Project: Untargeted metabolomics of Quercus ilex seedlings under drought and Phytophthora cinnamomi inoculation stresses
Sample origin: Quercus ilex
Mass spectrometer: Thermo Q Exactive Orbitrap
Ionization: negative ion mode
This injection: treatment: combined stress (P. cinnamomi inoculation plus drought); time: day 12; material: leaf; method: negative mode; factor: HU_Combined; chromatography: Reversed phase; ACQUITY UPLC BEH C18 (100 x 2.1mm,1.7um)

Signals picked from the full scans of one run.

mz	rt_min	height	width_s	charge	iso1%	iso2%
89.0244	0.02	1.1e6	3	-	-	-
78.9590	0.04	6.1e6	1	-	-	-
96.9602	0.05	2.7e6	2	-	-	-
112.9897	0.06	2.1e6	7	-	-	-
78.9590	0.06	6.0e6	2	-	-	-
100.9335	0.06	3.0e6	12	-	-	-
196.8947	0.06	2.1e6	22	-	-	-
239.9029	0.06	1.2e6	22	-	-	-
89.0243	0.08	1.1e6	3	-	-	-
241.8920	0.08	6.9e6	22	-	-	-
78.9590	0.08	6.2e6	1	-	-	-
207.9311	0.09	6.4e6	23	-	-	-
113.9887	0.12	6.8e6	1	-	-	-
78.9590	0.12	6.4e6	3	-	-	-
142.9749	0.16	2.2e6	7	-	-	-
75.0087	0.16	7.3e5	4	-	-	-
198.9363	0.17	3.3e6	22	-	-	-
78.9590	0.17	7.0e6	2	-	-	-
154.9282	0.19	1.1e6	22	-	-	-
309.8793	0.20	1.5e6	22	-	-	-
112.9895	0.21	2.4e6	7	-	-	-
100.9335	0.23	2.8e6	3	-	-	-
98.9738	0.23	7.3e5	10	-	-	-
89.0244	0.24	1.2e6	8	1	5	-
75.0087	0.24	7.2e5	3	-	-	-
248.9603	0.29	1.1e6	22	-	-	-
89.0244	0.31	1.1e6	3	-	-	-
78.9590	0.31	5.9e6	5	-	-	-
212.9108	0.31	1.4e6	21	-	-	-
100.9335	0.32	3.2e6	5	-	-	-
78.9590	0.34	5.9e6	3	-	-	-
190.9284	0.36	1.3e6	2	-	-	-
231.9315	0.36	1.7e6	3	-	-	-
237.8975	0.36	9.9e5	2	-	-	-
212.9387	0.37	1.5e6	1	-	-	-
184.9437	0.37	1.0e6	1	-	-	-
262.9214	0.37	2.8e6	1	-	-	-
232.9317	0.37	1.6e6	1	-	-	-
256.9552	0.37	9.3e5	2	-	-	-
278.9247	0.38	6.1e6	2	1	27	29
164.9444	0.38	3.7e6	1	1	12	-
275.9059	0.38	2.4e6	2	1	15	-
148.9496	0.38	1.9e6	2	-	-	-
192.9393	0.38	1.9e6	1	-	-	-
292.9582	0.38	1.4e6	2	1	12	40
226.9275	0.38	1.4e6	2	-	-	-
264.9634	0.38	9.9e5	3	-	-	-
230.9087	0.38	7.6e5	1	-	-	-
150.9469	0.38	7.3e5	2	-	-	-
392.9052	0.39	2.5e6	2	1	38	39
262.9301	0.39	2.5e6	3	1	25	66
132.9811	0.39	2.3e6	1	-	-	-
322.9412	0.39	1.9e6	3	1	27	27
389.8865	0.39	1.1e6	2	1	28	25
294.9023	0.39	1.1e6	1	1	18	16
324.9301	0.39	9.7e5	1	-	-	-
408.9337	0.39	9.6e5	1	-	-	-
332.9381	0.39	9.5e5	3	-	-	-
506.8853	0.39	8.0e5	2	-	-	-
131.9844	0.40	2.3e6	3	-	-	-
161.9794	0.40	1.1e6	3	-	-	-
474.9228	0.40	3.5e6	2	1	42	21
532.8744	0.40	2.2e6	2	1	41	32
588.9038	0.40	1.8e6	2	-	-	-
616.8991	0.40	1.5e6	2	1	54	25
146.9612	0.40	1.2e6	3	-	-	-
531.8725	0.40	9.1e5	2	-	-	-
631.8778	0.40	8.3e5	2	-	-	-
144.9992	0.40	8.1e5	3	-	-	-
426.9188	0.40	8.0e5	2	-	-	-
745.8581	0.40	7.9e5	2	2	49	-
729.8811	0.40	7.9e5	2	2	49	-
501.9211	0.41	7.1e6	2	-	-	-
472.9248	0.41	6.1e6	2	-	-	-
276.9537	0.41	5.1e6	3	1	6	-
473.9258	0.41	3.4e6	2	-	-	-
417.8923	0.41	3.2e6	2	-	-	-
418.8943	0.41	3.2e6	3	-	-	-
102.9887	0.41	2.1e6	3	-	-	-
586.9052	0.41	1.9e6	2	-	-	-
587.9062	0.41	1.7e6	2	-	-	-
602.8825	0.41	1.6e6	2	-	-	-
614.9000	0.41	1.5e6	2	-	-	-
488.9023	0.41	1.3e6	2	1	45	47
615.9008	0.41	1.3e6	2	-	-	-
630.8772	0.41	1.2e6	2	-	-	-
589.9040	0.41	1.2e6	2	1	60	29
604.8810	0.41	1.1e6	2	1	41	-
603.8834	0.41	1.0e6	2	-	-	-
406.9096	0.41	1.0e6	2	1	23	-
433.8696	0.41	9.8e5	2	1	27	-
730.8800	0.41	8.9e5	2	-	-	-
632.8758	0.41	8.9e5	2	1	36	-
746.8569	0.41	8.7e5	2	1	60	42
520.8919	0.41	8.5e5	2	-	-	-
744.8577	0.41	8.3e5	2	-	-	-
419.8900	0.41	7.9e5	2	-	-	-
728.8812	0.41	7.9e5	3	-	-	-
358.9443	0.41	2.1e6	3	1	35	35
70.9988	0.41	8.9e5	3	-	-	-
